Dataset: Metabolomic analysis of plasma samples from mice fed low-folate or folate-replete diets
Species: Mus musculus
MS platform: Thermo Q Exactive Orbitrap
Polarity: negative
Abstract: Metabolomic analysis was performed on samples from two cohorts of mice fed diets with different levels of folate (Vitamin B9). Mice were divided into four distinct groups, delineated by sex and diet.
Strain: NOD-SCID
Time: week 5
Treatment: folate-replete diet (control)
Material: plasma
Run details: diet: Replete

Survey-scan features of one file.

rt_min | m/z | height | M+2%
0.27 | 125.900 | 5.6e4 | -
0.49 | 120.057 | 2.2e4 | -
0.51 | 125.900 | 5.9e4 | -
0.75 | 125.900 | 6.2e4 | -
0.77 | 169.834 | 7.6e4 | -
0.79 | 167.837 | 7.3e4 | -
0.79 | 82.041 | 2.2e4 | -
0.81 | 171.832 | 4.0e4 | -
0.91 | 125.900 | 5.4e4 | -
0.91 | 414.877 | 4.8e4 | -
0.93 | 111.057 | 2.2e4 | -
0.95 | 194.869 | 8.1e4 | -
0.99 | 219.172 | 3.8e4 | -
1.03 | 310.903 | 3.5e4 | -
1.07 | 125.900 | 6.0e4 | -
1.09 | 196.867 | 7.5e4 | -
1.09 | 292.892 | 6.3e4 | -
1.11 | 214.833 | 5.9e4 | -
1.17 | 397.866 | 3.1e4 | -
1.17 | 154.063 | 2.6e4 | -
1.19 | 475.844 | 2.6e4 | -
1.19 | 473.847 | 2.3e4 | -
1.21 | 114.937 | 2.0e5 | -
1.33 | 474.844 | 7.0e4 | -
1.37 | 212.835 | 5.2e4 | -
1.37 | 205.833 | 4.2e4 | -
1.37 | 216.831 | 2.4e4 | -
1.41 | 94.984 | 3.2e4 | -
1.45 | 203.835 | 3.5e4 | -
1.49 | 365.017 | 2.0e5 | -
1.49 | 368.012 | 1.6e5 | -
1.49 | 907.538 | 9.4e4 | -
1.49 | 298.083 | 7.9e4 | -
1.49 | 314.075 | 4.9e4 | -
1.51 | 462.258 | 1.2e5 | -
1.51 | 297.094 | 8.8e4 | -
1.51 | 479.321 | 7.5e4 | -
1.51 | 737.528 | 5.2e4 | -
1.51 | 289.078 | 4.5e4 | -
1.51 | 473.250 | 4.4e4 | -
1.51 | 290.077 | 3.7e4 | -
1.53 | 98.510 | 2.6e5 | -
1.53 | 590.448 | 2.4e5 | -
1.53 | 279.735 | 2.2e5 | -
1.53 | 881.525 | 2.2e5 | -
1.53 | 561.492 | 2.0e5 | -
1.53 | 911.569 | 1.7e5 | -
1.53 | 461.250 | 1.2e5 | -
1.53 | 871.543 | 1.2e5 | -
1.53 | 125.900 | 1.1e5 | -
1.53 | 667.080 | 9.5e4 | -
1.53 | 95.283 | 7.9e4 | -
1.53 | 98.508 | 7.8e4 | -
1.53 | 501.766 | 6.7e4 | -
1.53 | 673.073 | 6.3e4 | -
1.53 | 298.093 | 6.3e4 | -
1.53 | 487.750 | 6.0e4 | -
1.53 | 280.113 | 6.0e4 | -
1.53 | 529.217 | 6.0e4 | -
1.53 | 94.982 | 5.5e4 | -
1.55 | 616.465 | 2.3e5 | -
1.55 | 534.303 | 2.1e5 | -
1.55 | 604.464 | 2.0e5 | -
1.55 | 574.454 | 2.0e5 | -
1.55 | 473.284 | 1.9e5 | -
1.55 | 669.076 | 1.8e5 | 71
1.55 | 533.459 | 1.7e5 | -
1.55 | 288.239 | 1.4e5 | -
1.55 | 98.396 | 1.4e5 | -
1.55 | 266.226 | 1.1e5 | -
1.55 | 367.359 | 8.5e4 | -
1.55 | 91.178 | 7.6e4 | -
1.55 | 535.474 | 7.2e4 | -
1.55 | 602.448 | 7.1e4 | -
1.55 | 280.744 | 6.8e4 | -
1.55 | 588.433 | 4.9e4 | -
1.55 | 98.174 | 3.5e4 | -
1.57 | 456.275 | 1.6e5 | -
1.57 | 529.427 | 1.6e5 | -
1.57 | 277.720 | 1.6e5 | -
1.57 | 771.524 | 1.6e5 | -
1.57 | 577.487 | 1.5e5 | -
1.57 | 573.455 | 1.4e5 | -
1.57 | 890.559 | 1.4e5 | -
1.57 | 588.469 | 1.0e5 | -
1.57 | 326.271 | 9.5e4 | -
1.57 | 284.296 | 9.1e4 | -
1.57 | 96.399 | 8.0e4 | -
1.57 | 94.180 | 7.2e4 | -
1.57 | 880.577 | 6.6e4 | -
1.57 | 296.261 | 6.3e4 | -
1.57 | 467.313 | 5.7e4 | -
1.57 | 72.703 | 5.6e4 | -
1.57 | 672.276 | 5.5e4 | -
1.57 | 96.286 | 5.3e4 | -
1.59 | 250.195 | 2.2e5 | -
1.59 | 125.900 | 2.0e5 | -
1.59 | 434.310 | 2.0e5 | -
1.59 | 96.288 | 1.7e5 | -
1.59 | 740.527 | 1.7e5 | -
